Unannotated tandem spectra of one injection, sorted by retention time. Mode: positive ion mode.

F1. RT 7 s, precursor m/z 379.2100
LARGE:
149.0229 / 154.9294 / 172.9436 / 198.9598 / 214.9541 / 232.9642 / 252.9285 / 256.9587 / 258.9349 / 274.9784 / 275.0084 / 276.9724 / 318.9960
SMALL:
196.9416 / 232.8811 / 257.0012 / 258.9569 / 275.0291

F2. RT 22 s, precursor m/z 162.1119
LARGE:
58.0643 / 60.0820 / 85.0254 / 102.0854 / 103.0345 / 120.9594 / 145.0748

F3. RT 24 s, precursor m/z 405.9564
LARGE:
302.0299 / 346.0199 / 405.9572
SMALL:
198.0206 / 258.0424 / 284.0190 / 361.9574

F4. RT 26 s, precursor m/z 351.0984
LARGE:
268.9945 / 269.0015 / 351.0984
SMALL:
186.9959 / 212.8400 / 307.0252

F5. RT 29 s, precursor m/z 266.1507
LARGE:
59.0509 / 71.0826 / 101.0645 / 145.0616 / 156.0949 / 165.0041 / 171.0889 / 181.0135 / 202.1167 / 231.1508 / 249.0918 / 249.1987

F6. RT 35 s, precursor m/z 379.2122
LARGE:
149.0250 / 172.9415 / 214.9536 / 232.9626 / 256.9571 / 256.9724 / 258.9640 / 274.9853 / 319.0048
SMALL:
154.9353 / 256.9967 / 257.0152 / 258.9432 / 275.0156 / 276.9550 / 319.0189

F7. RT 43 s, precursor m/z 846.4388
LARGE:
119.0862 / 415.2115 / 432.2380 / 846.4387
SMALL:
281.1383

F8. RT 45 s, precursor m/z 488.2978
LARGE:
74.0976 / 119.0862 / 415.2138 / 428.0187

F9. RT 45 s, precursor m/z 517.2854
LARGE:
102.1289 / 103.0870 / 103.1299 / 119.0889 / 264.8765 / 415.2170 / 517.2856
SMALL:
336.9703

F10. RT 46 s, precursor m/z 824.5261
LARGE:
393.2274 / 410.1843 / 415.2154 / 432.2394 / 437.1945 / 438.1882 / 438.2075 / 762.2865 / 764.2438 / 824.5284
SMALL:
119.0836 / 417.2122

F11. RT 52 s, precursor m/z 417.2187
LARGE:
119.0852 / 120.0894 / 121.0911 / 417.2150
SMALL:
135.0787 / 136.0819 / 137.0872 / 148.8995 / 158.1070 / 190.9119 / 190.9470 / 192.8825 / 208.9548 / 234.9038 / 252.9015 / 252.9534 / 312.9529 / 399.2003 / 400.2176

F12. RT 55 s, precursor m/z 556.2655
LARGE:
127.0754 / 453.2088 / 556.2664
SMALL:
69.0348 / 375.8074 / 389.9155 / 390.9557 / 451.9079 / 495.9535 / 496.2474 / 537.9882 / 539.2255 / 539.2448

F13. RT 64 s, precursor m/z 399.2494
LARGE:
119.0838 / 199.0751 / 256.9639 / 299.1622 / 338.9638 / 399.2470
SMALL:
98.9782 / 133.0977 / 174.9444 / 180.9749 / 214.9548 / 216.9856 / 258.9486 / 274.9725 / 276.9546 / 296.9539 / 321.2043 / 339.0229 / 354.8975 / 356.9691 / 356.9844

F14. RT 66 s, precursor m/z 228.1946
LARGE:
67.0576 / 79.0550 / 81.0702 / 93.0714 / 95.0855 / 96.0799 / 105.0740 / 109.1002 / 111.0942 / 147.1169 / 149.0645 / 175.1470 / 193.1580 / 228.1937
SMALL:
55.0584 / 69.0763 / 97.0649 / 97.1022 / 105.0341 / 119.0820 / 133.1003 / 211.1660

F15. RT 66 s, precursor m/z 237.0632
LARGE:
98.9762 / 116.9655 / 116.9854 / 158.9956 / 159.0307 / 177.0103 / 195.0355 / 219.0489
SMALL:
54.9885 / 117.0264 / 177.0443

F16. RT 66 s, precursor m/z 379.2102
LARGE:
149.0219 / 214.9528 / 232.9621 / 256.9613 / 256.9999 / 258.9690 / 275.0090 / 276.9514 / 318.9660
SMALL:
98.9762 / 172.9438 / 232.9287 / 258.9389 / 260.1781 / 274.9773

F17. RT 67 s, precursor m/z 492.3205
LARGE:
251.0513 / 307.1043 / 363.1695 / 363.1834 / 419.2334 / 475.2773 / 475.2989 / 492.3154

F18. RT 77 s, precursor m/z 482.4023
LARGE:
184.0712 / 223.0607 / 281.0499 / 283.0519 / 283.1732 / 299.2546 / 359.9488 / 464.3080 / 465.2141 / 465.3748
SMALL:
89.0582 / 89.0649 / 104.1141 / 125.0008 / 283.1921

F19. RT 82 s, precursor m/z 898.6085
LARGE:
520.3198 / 520.3542 / 898.6001
SMALL:
291.2336

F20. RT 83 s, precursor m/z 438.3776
LARGE:
89.0615 / 125.0947 / 133.0891 / 239.1497 / 239.1637 / 257.9637 / 421.1752 / 421.3563 / 438.3841
SMALL:
59.0605

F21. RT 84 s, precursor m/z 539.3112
LARGE:
104.1085 / 455.1885 / 502.3255 / 539.3149
SMALL:
86.1005 / 180.9576 / 319.1880 / 319.2056 / 418.9579 / 502.3457

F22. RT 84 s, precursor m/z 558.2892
LARGE:
499.2244 / 502.2625 / 558.2949
SMALL:
86.0979 / 104.1089 / 319.1959 / 455.1773 / 506.7310

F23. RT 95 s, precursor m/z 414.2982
LARGE:
88.1134 / 121.0650 / 165.0902 / 271.1530 / 397.2945
SMALL:
89.0603 / 133.0857 / 209.1150 / 247.2084 / 291.2315

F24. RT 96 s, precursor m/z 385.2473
LARGE:
59.0633 / 125.0837 / 130.9342 / 135.1196 / 264.9576 / 385.2506
SMALL:
202.9712

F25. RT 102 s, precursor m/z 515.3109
LARGE:
104.1053 / 419.1949 / 475.1992 / 478.2514 / 478.3297 / 515.3162
SMALL:
162.9469 / 184.0741 / 313.2789 / 431.1831 / 478.3471 / 513.6653

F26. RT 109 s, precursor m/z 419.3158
LARGE:
149.0168 / 192.8900 / 216.9490 / 419.3150
SMALL:
57.0693

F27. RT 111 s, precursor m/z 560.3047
LARGE:
501.2466 / 504.2728 / 560.3079
SMALL:
104.1103 / 162.9434 / 321.2085 / 445.2046

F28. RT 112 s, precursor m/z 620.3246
LARGE:
560.3004 / 620.3207
SMALL:
104.1077 / 162.9434 / 184.0718 / 296.0628 / 321.2130 / 339.2172 / 445.2044 / 457.2004 / 475.2218 / 501.2262 / 501.2515 / 504.2773 / 560.3463

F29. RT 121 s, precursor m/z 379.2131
LARGE:
149.0247 / 172.9439 / 214.9527 / 232.9627 / 256.9634 / 257.0038 / 258.9578 / 275.0150 / 319.1950
SMALL:
154.9354 / 188.8947 / 230.9144 / 257.9651 / 274.9748 / 276.9536 / 318.9982 / 319.1531

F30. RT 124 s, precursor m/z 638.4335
LARGE:
184.0702 / 638.4325
SMALL:
448.9507

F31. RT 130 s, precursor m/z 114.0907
LARGE:
79.0580 / 96.0815 / 114.0936
SMALL:
69.0704 / 77.0351

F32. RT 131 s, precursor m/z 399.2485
LARGE:
174.9334 / 180.9805 / 188.8893 / 199.0742 / 214.9549 / 256.9655 / 299.1555 / 299.1651 / 338.9696 / 356.9753
SMALL:
83.0857 / 172.9446 / 260.9505 / 274.9738 / 294.9716 / 321.2208

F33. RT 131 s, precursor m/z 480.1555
LARGE:
149.0454 / 207.0331 / 223.0632 / 225.0454 / 265.0197 / 266.9979 / 281.0505 / 297.0826 / 299.0622 / 355.0680 / 371.0984 / 445.1245 / 463.1292 / 480.1594
SMALL:
167.0564 / 209.0108 / 429.0842

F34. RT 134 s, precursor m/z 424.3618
LARGE:
89.0600 / 149.0204 / 172.9389 / 172.9473 / 239.1483 / 407.3330
SMALL:
129.0898 / 130.9331 / 133.0861 / 149.0378

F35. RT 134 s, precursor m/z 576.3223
LARGE:
88.1141 / 119.0852 / 531.2720 / 576.3261
SMALL:
263.1472 / 307.1094 / 397.1867 / 397.2044 / 411.1673 / 411.1844 / 531.2369

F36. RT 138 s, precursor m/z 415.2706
LARGE:
295.1928 / 303.0776 / 313.2029 / 355.2104
SMALL:
98.9797 / 190.9091 / 214.9510 / 256.9752 / 331.2191 / 355.2412

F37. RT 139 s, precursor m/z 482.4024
LARGE:
89.0608 / 133.0883 / 177.1125 / 225.0624 / 281.0539 / 282.0576 / 283.1744 / 341.3081 / 357.0736 / 465.1116 / 465.3933 / 482.4002
SMALL:
209.0147 / 223.0691 / 226.0435 / 268.9942 / 283.0540 / 362.0164 / 373.0866 / 373.1037 / 465.1680 / 465.3705

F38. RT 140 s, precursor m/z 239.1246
LARGE:
77.0379 / 105.0348 / 163.0760 / 239.1261
SMALL:
57.0753 / 59.0544 / 89.0650 / 102.9681 / 221.1597

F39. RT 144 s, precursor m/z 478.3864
LARGE:
88.0788 / 88.1111 / 100.1133 / 100.1175 / 401.2220 / 478.3878
SMALL:
133.0614 / 282.2578 / 313.9887

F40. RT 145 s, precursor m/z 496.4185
LARGE:
133.0856 / 177.1116 / 184.0723 / 283.1743 / 479.3749 / 496.4167
SMALL:
89.0634 / 104.1113 / 195.1188 / 479.4062

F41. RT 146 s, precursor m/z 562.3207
LARGE:
503.2540 / 506.2901 / 562.3226
SMALL:
86.0948 / 104.1076 / 162.9423 / 323.2239 / 388.9775 / 431.2092 / 447.2182 / 451.0082 / 459.2144 / 468.9954 / 510.7737

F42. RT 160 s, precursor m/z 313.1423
LARGE:
91.0555 / 149.0239 / 205.0829 / 296.1096

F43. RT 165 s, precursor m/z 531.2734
LARGE:
119.0851 / 133.0629 / 531.2662
SMALL:
111.0503 / 263.1260 / 272.9129 / 307.1205 / 336.9413 / 408.8343 / 468.8811 / 472.2917

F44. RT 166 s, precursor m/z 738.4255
LARGE:
102.1273 / 738.4228
SMALL:
184.0798 / 616.0518

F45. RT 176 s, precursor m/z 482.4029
LARGE:
133.0865 / 195.1234 / 207.0368 / 283.1791 / 465.3891 / 482.4008
SMALL:
89.0609 / 281.0435

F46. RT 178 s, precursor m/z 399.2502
LARGE:
199.0726 / 256.9665 / 299.1607 / 338.9661 / 339.0448 / 381.3142 / 399.2467
SMALL:
57.0742 / 98.9774 / 101.1054 / 180.9792 / 190.9471 / 214.9572 / 273.0054 / 274.9791 / 276.9805 / 278.8899 / 278.9429 / 346.0097 / 356.9689 / 356.9893

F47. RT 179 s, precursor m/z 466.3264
LARGE:
88.1131 / 283.9032 / 294.3134 / 431.0762 / 448.3215 / 466.3205
SMALL:
172.9898 / 283.8911 / 294.3278 / 312.3300 / 405.9962

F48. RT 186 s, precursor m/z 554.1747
LARGE:
223.0637 / 266.9980 / 281.0519 / 355.0705 / 371.1023 / 554.1752
SMALL:
207.0308 / 225.0430 / 285.0106 / 297.0844 / 299.0620 / 341.0235 / 519.1335 / 537.1506

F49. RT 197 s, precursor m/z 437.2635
LARGE:
59.0618 / 256.9650 / 274.9737 / 316.9861 / 332.9317 / 377.0494 / 437.2632
SMALL:
317.0242 / 317.1042 / 334.9952 / 335.0375 / 376.9389 / 377.1329

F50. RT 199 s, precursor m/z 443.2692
LARGE:
130.9344 / 172.9767 / 174.9181 / 216.9364 / 234.9832 / 260.9324 / 260.9513 / 275.0121 / 278.9676 / 309.2083 / 323.2152 / 323.2359 / 339.0019 / 383.0152 / 383.2431 / 443.2678
SMALL:
172.9489 / 174.9396 / 214.9521 / 260.9195 / 327.2185 / 383.2548

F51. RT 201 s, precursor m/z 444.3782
LARGE:
59.0627 / 157.9010 / 172.9385 / 174.9188 / 175.9178 / 217.9430 / 217.9669 / 227.1756 / 235.9770 / 249.9497 / 253.9473 / 261.9496 / 278.9698 / 279.9730 / 315.1959 / 321.9265 / 322.0057 / 324.2338 / 327.3032 / 340.0406 / 427.3088 / 444.3806

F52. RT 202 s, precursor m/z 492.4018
LARGE:
102.1282 / 251.0462 / 307.1077 / 363.1689 / 419.2308 / 419.2505 / 475.2957 / 492.3957
SMALL:
269.1479

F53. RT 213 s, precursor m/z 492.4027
LARGE:
102.1290 / 307.1104 / 363.1782 / 419.2285 / 475.2974 / 492.4015
SMALL:
251.0455 / 251.0621

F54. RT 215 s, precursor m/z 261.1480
LARGE:
98.9762 / 99.9785 / 140.0026 / 141.0036 / 158.9948 / 159.0363 / 160.0017 / 160.0346 / 201.0589
SMALL:
116.9858 / 141.0397 / 177.0062 / 178.0099 / 178.0466 / 201.0272 / 201.0827 / 220.0594 / 226.1839

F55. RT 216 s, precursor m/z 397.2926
LARGE:
149.0235 / 150.0256 / 155.0317 / 173.0414 / 256.9634 / 285.1686 / 380.2116 / 397.2964
SMALL:
57.0723 / 102.0633 / 172.0373 / 187.9245 / 216.9496 / 262.1510 / 274.9784 / 276.9528 / 277.0171 / 292.9572 / 292.9934 / 303.1846 / 323.2276 / 336.9901

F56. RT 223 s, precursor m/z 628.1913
LARGE:
223.0608 / 266.9984 / 281.0514 / 285.0100 / 341.0139 / 355.0695 / 371.1000 / 429.0891 / 445.1201 / 628.1938
SMALL:
297.0726 / 299.0636 / 523.9782 / 583.8243

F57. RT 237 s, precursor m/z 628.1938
LARGE:
223.0632 / 266.9989 / 281.0505 / 341.0174 / 355.0691 / 371.0996 / 429.0869 / 445.1191 / 628.1931
SMALL:
207.0316 / 285.0094 / 297.0824 / 593.1558 / 611.1666

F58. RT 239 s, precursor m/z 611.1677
LARGE:
281.0493 / 338.9326 / 355.0674 / 355.0879 / 356.0662 / 356.9417 / 366.8770 / 371.1071 / 398.9161 / 400.8310 / 402.9975 / 424.9347 / 428.8816 / 444.8829 / 445.1241 / 448.8821 / 488.8874 / 506.8205 / 507.1557 / 548.9265 / 550.9525 / 551.1744

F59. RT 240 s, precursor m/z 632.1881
LARGE:
223.0620 / 224.0617 / 225.0615 / 268.9948 / 281.0550 / 283.0504 / 299.0786 / 343.0166 / 355.0641 / 356.0753 / 357.0688 / 358.0717 / 359.0665 / 372.1013 / 373.1011 / 374.0988 / 375.0990 / 447.1189 / 448.1222 / 449.1189 / 597.1588 / 632.1901

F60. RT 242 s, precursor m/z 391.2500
LARGE:
149.0235 / 167.0340
SMALL:
279.1589

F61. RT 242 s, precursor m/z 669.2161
LARGE:
59.0657 / 398.8975 / 442.9036 / 544.8784 / 546.9427 / 669.2202
SMALL:
149.0251 / 546.8189

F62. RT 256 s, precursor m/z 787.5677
LARGE:
184.0727 / 397.2916 / 415.3017
SMALL:
173.0401 / 185.0765 / 285.1653

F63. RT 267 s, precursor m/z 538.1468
LARGE:
207.0308 / 223.0633 / 225.0415 / 281.0496 / 299.0586 / 521.1147 / 538.1456
SMALL:
209.0103 / 297.0824 / 503.0995

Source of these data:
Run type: pooled QC
Title: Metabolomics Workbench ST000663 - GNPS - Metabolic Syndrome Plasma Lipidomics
